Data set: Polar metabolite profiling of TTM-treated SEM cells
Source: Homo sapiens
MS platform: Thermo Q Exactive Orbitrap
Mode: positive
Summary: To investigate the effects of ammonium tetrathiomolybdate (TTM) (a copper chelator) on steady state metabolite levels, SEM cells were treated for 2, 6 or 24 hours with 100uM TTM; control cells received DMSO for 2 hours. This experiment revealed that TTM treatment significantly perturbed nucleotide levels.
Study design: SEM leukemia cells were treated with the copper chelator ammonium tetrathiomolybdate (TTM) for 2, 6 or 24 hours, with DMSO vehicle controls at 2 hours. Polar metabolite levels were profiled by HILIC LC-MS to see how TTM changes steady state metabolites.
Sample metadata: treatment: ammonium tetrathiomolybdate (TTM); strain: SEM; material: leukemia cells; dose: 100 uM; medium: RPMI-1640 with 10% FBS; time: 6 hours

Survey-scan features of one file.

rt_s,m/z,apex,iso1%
428,237.087,1.2e5,-
430,294.133,3.3e5,-
430,226.119,1.8e5,-
430,441.166,1.3e5,-
431,786.166,2.6e5,-
431,198.150,1.6e5,-
431,160.097,1.5e5,-
431,123.092,1.2e5,-
432,263.070,3.1e5,-
432,191.165,2.2e5,-
432,402.126,1.6e5,-
432,424.365,1.1e5,-
433,130.159,1.0e6,-
433,145.170,2.3e5,-
433,722.512,2.2e5,-
433,261.072,1.9e5,-
433,380.338,1.3e5,-
434,269.114,9.0e5,-
434,143.155,8.8e5,-
434,348.141,2.4e5,-
434,473.266,2.3e5,-
434,293.196,1.4e5,-
434,214.100,1.3e5,-
434,137.108,1.3e5,-
434,149.060,1.1e5,-
435,189.124,1.9e5,-
435,482.407,1.6e5,-
435,373.075,1.3e5,-
437,187.091,1.8e5,-
437,526.433,1.4e5,-
437,399.104,1.2e5,-
439,182.166,9.8e5,-
439,254.033,6.2e5,-
439,258.989,4.1e5,-
439,202.083,3.4e5,-
439,265.011,1.9e5,-
439,354.976,1.6e5,-
439,349.170,1.3e5,-
440,341.099,6.1e5,-
440,119.049,4.6e5,-
440,191.106,3.6e5,-
440,336.157,2.9e5,-
440,305.088,2.8e5,-
440,163.006,2.4e5,-
440,118.065,2.1e5,-
440,227.056,2.0e5,-
440,135.102,2.0e5,-
440,347.098,2.0e5,-
440,344.135,1.9e5,-
440,326.109,1.9e5,-
440,348.093,1.7e5,-
440,391.012,1.7e5,-
440,144.097,1.7e5,-
440,294.055,1.6e5,-
440,131.118,1.5e5,-
440,109.102,1.5e5,-
440,185.185,1.4e5,-
440,199.181,1.3e5,-
441,123.044,9.1e5,-
441,130.068,7.3e5,-
441,238.073,6.2e5,-
441,147.044,5.5e5,-
441,149.071,5.5e5,-
441,279.100,5.3e5,-
441,229.155,5.2e5,-
441,243.029,4.6e5,-
441,156.075,4.0e5,-
441,276.999,3.8e5,-
441,275.136,2.6e5,-
441,313.070,2.5e5,-
441,173.082,2.2e5,-
441,237.170,2.1e5,-
441,459.140,1.8e5,-
441,217.071,1.6e5,-
441,317.135,1.5e5,-
441,388.125,1.3e5,-
442,128.071,7.2e5,-
442,113.035,4.0e5,-
442,237.077,2.3e5,-
442,285.120,1.9e5,-
442,181.061,1.6e5,-
442,760.585,1.3e5,-
445,170.093,9.6e5,-
445,409.146,6.1e5,-
445,299.124,2.1e5,-
445,143.046,1.7e5,-
445,295.093,1.3e5,-
446,127.076,4.5e5,-
446,178.160,4.3e5,-
446,189.095,3.2e5,-
446,413.141,2.9e5,-
446,234.117,2.0e5,-
446,219.087,2.0e5,-
446,422.131,1.6e5,-
446,360.130,1.6e5,-
446,340.103,1.4e5,-
446,386.109,1.3e5,-
447,276.072,6.7e5,-
447,144.175,2.2e5,-
447,303.100,2.1e5,-
447,194.057,2.1e5,-
447,170.118,1.5e5,-
447,286.249,1.3e5,-
447,297.072,1.2e5,-
448,190.085,4.5e5,-
448,209.093,3.8e5,-
448,208.046,3.5e5,-
448,158.082,3.3e5,-
448,329.135,2.7e5,-
448,261.080,2.3e5,-
448,475.157,2.1e5,-
448,378.141,1.9e5,-
448,96.045,1.7e5,-
448,197.056,1.6e5,-
448,116.144,1.6e5,-
448,244.191,1.5e5,-
449,339.140,5.6e5,-
449,197.093,4.6e5,-
449,124.063,4.4e5,-
449,352.136,2.8e5,-
449,227.067,2.2e5,-
449,277.112,1.9e5,-
449,389.120,1.9e5,-
449,200.067,1.9e5,-
449,147.092,1.9e5,-
449,213.124,1.7e5,-
449,402.104,1.6e5,-
449,157.033,1.6e5,-
449,265.112,1.4e5,-
450,194.066,5.5e5,-
450,214.100,1.7e5,-
450,304.114,1.7e5,-
451,316.065,1.6e5,-
453,174.040,5.6e5,-
453,136.112,4.7e5,-
453,177.087,4.7e5,-
453,168.030,4.6e5,-
453,148.097,2.3e5,-
453,226.091,1.7e5,-
453,216.049,1.6e5,-
453,203.123,1.5e5,-
454,251.989,1.5e5,-
455,327.131,2.1e5,-
455,256.093,1.5e5,-
456,236.015,6.4e5,-
456,211.108,6.0e5,-
456,160.134,4.5e5,-
456,293.107,3.2e5,-
456,117.114,2.9e5,-
456,258.060,2.5e5,-
456,122.024,2.1e5,-
456,312.093,1.8e5,-
456,203.075,1.6e5,-
456,254.114,1.3e5,-
457,245.114,9.6e5,-
457,251.124,7.0e5,-
457,271.152,3.4e5,-
457,241.119,3.2e5,-
457,308.157,3.0e5,-
457,228.099,1.8e5,-
457,342.082,1.8e5,-
457,350.145,1.8e5,-
457,375.141,1.5e5,-
458,250.052,1.8e5,-
458,270.061,1.7e5,-
458,176.056,1.4e5,-
460,285.109,9.9e5,-
460,230.028,7.0e5,-
460,144.102,6.1e5,-
460,318.130,4.7e5,-
460,398.130,2.2e5,-
460,264.072,2.1e5,-
460,259.141,2.0e5,-
461,176.129,6.4e5,-
461,89.035,4.4e5,-
461,287.077,4.2e5,-
461,396.151,2.1e5,-
461,96.081,2.0e5,-
461,312.072,1.7e5,-
461,326.109,1.6e5,-
462,318.081,4.9e5,-
462,147.029,1.9e5,-
462,122.060,1.7e5,-
463,193.062,1.5e5,-
464,521.114,3.7e5,-
464,314.135,3.7e5,-
464,194.085,3.6e5,-
464,403.086,2.7e5,-
464,276.119,2.4e5,-
464,345.093,2.3e5,-
464,277.090,2.3e5,-
464,372.093,2.3e5,-
464,349.125,1.9e5,-
464,373.076,1.9e5,-
464,294.055,1.4e5,-
464,286.104,1.4e5,-
465,112.040,7.9e5,-
465,426.989,6.3e5,-
465,386.996,3.3e5,-
465,260.125,2.8e5,-
